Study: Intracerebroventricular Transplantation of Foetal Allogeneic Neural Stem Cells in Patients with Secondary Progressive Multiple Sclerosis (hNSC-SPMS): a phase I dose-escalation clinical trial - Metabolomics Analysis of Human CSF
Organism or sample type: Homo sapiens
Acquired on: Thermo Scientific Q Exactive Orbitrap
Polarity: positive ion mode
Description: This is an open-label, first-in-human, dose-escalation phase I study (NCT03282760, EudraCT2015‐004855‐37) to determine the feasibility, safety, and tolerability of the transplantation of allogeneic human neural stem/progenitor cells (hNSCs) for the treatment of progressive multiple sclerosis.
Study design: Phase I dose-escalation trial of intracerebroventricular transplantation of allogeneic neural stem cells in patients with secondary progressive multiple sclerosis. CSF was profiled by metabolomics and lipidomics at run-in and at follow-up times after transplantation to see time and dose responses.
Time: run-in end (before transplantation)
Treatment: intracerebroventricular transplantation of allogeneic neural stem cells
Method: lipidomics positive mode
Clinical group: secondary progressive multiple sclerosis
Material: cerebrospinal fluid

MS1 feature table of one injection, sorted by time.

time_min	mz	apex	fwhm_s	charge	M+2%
3.62	782.7234	6.7e4	7	-	-
3.62	804.7112	6.5e4	14	1	40
3.62	531.2724	2.6e4	50	-	-
3.64	769.6742	1.4e5	16	1	26
3.64	489.2251	1.2e5	57	-	-
3.64	796.7386	1.1e5	7	1	-
3.64	964.7391	4.3e4	5	-	-
3.64	176.0233	1.9e4	9	-	-
3.64	245.1860	1.6e4	31	-	-
3.66	810.7546	7.5e4	7	1	-
3.66	822.7545	3.7e4	7	-	-
3.66	340.3578	1.8e4	37	-	-
3.66	764.1785	1.5e4	17	-	-
3.68	824.7700	1.3e5	7	1	-
3.68	902.8161	5.6e4	7	-	-
3.68	850.7854	5.4e4	10	-	-
3.68	876.8007	5.2e4	9	-	-
3.68	261.1485	2.7e4	98	-	-
3.68	223.1443	2.0e4	35	-	-
3.68	156.0422	1.8e4	23	-	-
3.68	227.2007	1.8e4	13	-	-
3.68	679.0139	1.7e4	22	-	-
3.71	441.2251	1.9e5	69	-	-
3.71	285.2982	1.4e5	85	1	-
3.71	300.9465	8.4e4	91	-	-
3.71	378.2180	7.5e4	85	-	-
3.71	968.7701	6.1e4	7	1	-
3.71	316.9205	2.5e4	83	-	-
3.71	202.1802	2.5e4	48	-	-
3.71	351.0017	2.3e4	43	-	-
3.71	367.3767	1.9e4	29	-	-
3.71	226.1439	1.8e4	14	-	-
3.71	359.1858	1.7e4	47	-	-
3.71	493.4086	1.5e4	27	-	-
3.71	172.0969	1.4e4	21	-	-
3.73	268.9985	2.1e5	99	-	-
3.73	321.3154	5.4e4	90	-	-
3.73	412.1886	4.9e4	76	-	-
3.73	852.8011	4.9e4	8	1	-
3.73	136.9402	3.1e4	38	-	-
3.73	382.9496	2.6e4	43	-	-
3.73	142.1228	2.3e4	68	-	-
3.73	671.2429	1.4e4	23	-	-
3.73	199.1442	1.4e4	9	-	-
3.75	198.2047	1.3e5	93	-	-
3.75	252.1674	4.9e4	94	-	-
3.75	170.1541	4.3e4	95	-	-
3.75	880.8322	2.7e4	9	-	-
3.75	559.4940	2.7e4	53	-	-
3.75	575.3200	2.5e4	73	-	-
3.75	311.3139	2.2e4	53	-	-
3.75	528.3230	1.9e4	44	-	-
3.75	230.1752	1.8e4	31	-	-
3.75	794.4467	1.7e4	35	-	-
3.77	937.8612	9.9e4	17	1	38
3.77	299.1643	6.5e4	83	-	-
3.77	462.2938	4.3e4	93	-	-
3.77	490.2287	3.4e4	60	-	-
3.77	312.3262	2.9e4	87	-	-
3.77	437.2275	1.8e4	22	-	-
3.77	703.4061	1.6e4	18	-	-
3.77	433.3314	1.6e4	10	-	-
3.79	135.0805	1.2e5	90	-	-
3.79	972.8992	7.3e4	17	1	37
3.79	202.9695	6.4e4	46	-	-
3.79	438.2759	4.8e4	83	-	-
3.79	612.9849	4.3e4	51	-	-
3.79	628.9587	3.4e4	55	-	-
3.79	218.9434	3.3e4	52	-	-
3.79	449.2733	3.2e4	72	-	-
3.79	480.9267	3.0e4	39	-	-
3.79	383.2218	2.6e4	76	-	-
3.79	1116.9963	2.3e4	12	1	-
3.79	710.9618	2.3e4	44	-	-
3.79	457.1993	2.3e4	25	-	-
3.79	644.9329	2.1e4	18	-	-
3.79	387.1805	2.0e4	69	-	-
3.79	342.3370	1.7e4	8	-	-
3.79	575.1054	1.7e4	17	-	-
3.79	768.4112	1.6e4	33	-	-
3.79	168.0374	1.4e4	21	-	-
3.79	136.1122	1.3e4	18	-	-
3.81	431.2431	1.1e5	86	-	-
3.81	562.9298	3.2e4	55	-	-
3.81	201.1598	1.3e4	10	-	-
3.84	448.9787	8.2e4	98	-	-
3.84	530.9820	7.7e4	60	-	-
3.84	501.0866	1.8e4	13	-	-
3.84	614.4845	1.4e4	5	-	-
3.84	300.1675	1.4e4	13	-	-
3.84	270.0018	1.4e4	12	-	-
3.86	526.2818	2.8e4	77	-	-
3.86	721.4137	2.0e4	64	-	-
3.90	396.1751	1.6e4	29	-	-
3.90	439.1884	1.4e4	25	-	-
3.92	527.3200	8.0e4	85	-	-
3.92	574.3166	6.5e4	87	-	-
3.92	344.3526	2.0e4	30	-	-
3.92	357.1405	1.3e4	9	-	-
3.94	467.2435	2.8e4	76	-	-
